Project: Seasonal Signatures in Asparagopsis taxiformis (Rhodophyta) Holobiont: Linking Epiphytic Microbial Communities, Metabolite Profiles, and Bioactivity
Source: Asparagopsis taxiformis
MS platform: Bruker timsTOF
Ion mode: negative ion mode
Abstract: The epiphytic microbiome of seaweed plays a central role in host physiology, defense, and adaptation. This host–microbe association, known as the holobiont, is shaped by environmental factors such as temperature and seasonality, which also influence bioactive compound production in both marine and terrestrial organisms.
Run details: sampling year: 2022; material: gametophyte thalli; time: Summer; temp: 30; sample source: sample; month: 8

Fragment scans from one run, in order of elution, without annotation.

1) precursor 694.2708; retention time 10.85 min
126.905 999

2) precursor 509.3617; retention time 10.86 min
324.124 999
107.996 630

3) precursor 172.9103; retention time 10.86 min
136.936 999
154.949 930

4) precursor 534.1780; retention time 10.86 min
473.385 999
126.905 355
474.388 345
475.388 154

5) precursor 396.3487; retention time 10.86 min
336.327 999

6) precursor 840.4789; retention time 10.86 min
126.905 999
840.475 87

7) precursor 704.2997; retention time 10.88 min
642.579 999
643.577 656
312.291 553
126.905 305
313.287 159
644.590 156
641.578 98
300.255 96
191.931 83
355.297 83
642.824 78
339.328 76
645.576 76
641.569 73
384.332 66
543.266 66
643.213 61

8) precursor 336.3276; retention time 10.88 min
336.329 999
257.155 35

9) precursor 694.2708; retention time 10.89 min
126.905 999
174.838 406

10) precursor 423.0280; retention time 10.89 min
365.167 999

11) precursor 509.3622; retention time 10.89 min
363.186 999
433.267 743
493.227 451

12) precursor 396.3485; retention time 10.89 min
336.330 999
